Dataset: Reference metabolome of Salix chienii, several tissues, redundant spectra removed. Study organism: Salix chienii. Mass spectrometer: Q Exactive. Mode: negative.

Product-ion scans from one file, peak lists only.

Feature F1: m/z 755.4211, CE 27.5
59.014:35 71.014:30 83.050:46 89.024:23 101.024:31 111.081:42 163.113:39 165.128:23 169.123:22 197.118:259 209.118:999 210.121:66 211.133:36 227.128:142 235.082:34 253.092:136 291.196:138 309.207:408 310.210:46

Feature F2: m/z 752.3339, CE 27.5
61.988:999 96.960:21

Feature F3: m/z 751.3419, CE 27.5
79.957:37 96.960:999

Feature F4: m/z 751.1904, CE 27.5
120.996:116 151.004:61 178.999:39 243.030:47 255.029:136 271.024:297 272.029:29 300.027:687 301.034:353 302.040:24 463.088:999 464.091:134

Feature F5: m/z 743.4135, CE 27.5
61.988:905 78.959:893 132.968:261 152.995:548 211.133:999 253.215:334 277.217:772 279.232:957 405.148:323 645.836:303

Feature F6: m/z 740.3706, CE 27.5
61.988:999 209.118:35 211.134:33

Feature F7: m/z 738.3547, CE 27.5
61.988:999 209.118:24

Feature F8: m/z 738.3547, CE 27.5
61.988:999

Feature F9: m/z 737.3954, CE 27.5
59.014:21 61.988:250 71.014:26 83.050:41 96.960:67 101.024:22 163.113:32 165.129:20 209.118:999 210.122:68 227.129:144 253.092:45 445.207:36

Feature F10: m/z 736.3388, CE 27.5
61.988:999

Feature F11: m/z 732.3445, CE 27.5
61.988:999

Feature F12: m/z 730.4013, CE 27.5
61.988:999

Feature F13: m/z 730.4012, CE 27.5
61.988:999

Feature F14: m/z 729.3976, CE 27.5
59.013:307 61.988:999 152.995:270 171.103:422 197.118:605 277.216:366 347.708:309 675.325:380

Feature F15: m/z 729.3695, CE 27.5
59.014:72 61.988:39 71.014:41 83.050:39 89.024:31 101.024:27 163.113:24 165.129:25 167.107:36 179.144:27 195.139:101 201.113:40 205.123:104 209.118:816 210.121:46 223.134:999 224.137:74 227.129:150 235.082:38 253.093:85 459.224:153 460.228:21 651.340:27

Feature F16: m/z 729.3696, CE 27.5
59.014:41 61.988:28 71.014:33 83.050:42 89.024:22 96.960:21 101.024:23 163.113:34 165.128:23 195.139:36 201.114:27 205.123:47 209.118:999 210.121:70 223.134:468 224.137:35 227.129:146 235.082:27 253.092:80 445.208:33 459.223:29

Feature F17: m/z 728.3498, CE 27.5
61.988:999

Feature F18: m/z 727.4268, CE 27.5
59.014:192 71.014:21 101.024:21 171.103:927 172.106:44 235.082:35 253.093:65 277.217:999 278.220:98

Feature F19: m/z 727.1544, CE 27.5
96.960:622 265.075:999 266.078:60

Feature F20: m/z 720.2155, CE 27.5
59.014:25 61.988:999

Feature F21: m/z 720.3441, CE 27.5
61.988:999

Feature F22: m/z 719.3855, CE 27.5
59.014:32 61.988:63 71.014:35 83.014:24 83.050:47 101.024:29 125.097:28 163.113:41 165.128:24 191.107:27 209.118:999 210.121:69 227.129:106 235.082:31 253.093:118 273.170:822 274.174:68 465.285:22

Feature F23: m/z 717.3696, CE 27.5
59.014:39 61.988:92 71.014:24 83.050:26 101.024:24 183.139:61 209.118:615 210.122:43 211.134:999 212.137:61 227.129:99 235.081:32 253.092:67 447.222:72

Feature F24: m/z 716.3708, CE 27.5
61.988:999

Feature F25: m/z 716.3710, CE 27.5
61.988:999

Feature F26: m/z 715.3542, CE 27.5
71.014:20 101.024:24 209.118:999 210.122:66 227.129:58 235.082:46 253.092:50 445.207:27

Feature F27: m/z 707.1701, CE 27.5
79.957:81 96.960:999 121.030:22 123.045:34 191.056:40 203.001:31 259.012:34 365.054:876 366.057:70

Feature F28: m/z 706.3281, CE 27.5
61.988:999

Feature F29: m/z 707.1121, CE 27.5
79.957:34 96.960:999

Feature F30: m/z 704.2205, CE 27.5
59.014:50 61.988:999 558.191:24

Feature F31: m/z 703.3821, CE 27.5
61.988:999 103.851:279 121.984:320 171.102:836 221.833:326 250.924:388 277.216:734 418.071:333 703.382:664

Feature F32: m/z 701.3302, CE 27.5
51.991:122 59.014:221 60.051:138 61.988:866 78.959:184 171.102:282 211.134:999 223.134:297 277.217:125 285.039:279 311.221:205 672.511:138 691.554:143 701.331:468

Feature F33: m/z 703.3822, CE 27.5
55.069:202 61.988:999 70.896:522 105.139:195 171.102:679 208.883:206 277.217:388

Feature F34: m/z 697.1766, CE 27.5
59.014:999 61.988:20 121.030:24

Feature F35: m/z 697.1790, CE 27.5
59.014:25 71.014:38 85.010:141 85.030:45 96.960:61 113.024:61 115.021:27 117.034:72 119.050:242 125.024:28 127.020:20 133.066:26 145.030:381 146.033:21 157.031:23 161.060:51 163.040:207 177.055:25 187.041:21 205.051:77 249.080:57 319.103:20 345.099:223 465.139:159 466.141:28 490.140:22 491.136:999 492.140:139 679.170:71 697.179:104

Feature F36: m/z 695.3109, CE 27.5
59.014:999 78.959:89 695.311:404

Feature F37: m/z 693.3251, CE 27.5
53.976:25 59.014:40 61.988:75 71.014:25 96.960:53 101.025:24 161.045:20 163.113:20 171.103:43 183.139:39 209.118:666 210.121:39 211.134:999 212.137:31 227.128:204 235.082:54 253.093:42 295.228:31 346.038:23 445.208:42 447.224:182 448.227:25 535.352:21 639.335:75 657.346:28 693.325:476

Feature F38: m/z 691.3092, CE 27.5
59.014:57 61.988:79 78.959:28 96.960:51 101.025:26 159.209:24 171.104:30 209.118:999 210.122:78 227.128:74 235.082:62 253.092:71 262.933:23 445.206:89 593.264:26 609.583:24 691.305:186

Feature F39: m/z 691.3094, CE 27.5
53.935:22 59.014:40 61.988:76 71.014:32 78.959:29 83.050:25 96.960:39 171.926:22 209.118:999 210.121:94 227.128:91 253.092:54 404.706:23 445.208:60 606.623:26 691.306:168

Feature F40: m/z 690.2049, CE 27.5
61.988:179 96.960:45 481.148:54 495.167:88 496.169:26 536.170:21 540.167:22 551.194:253 552.196:83 554.194:34 572.155:21 586.170:23 627.209:999 628.212:278 630.212:87
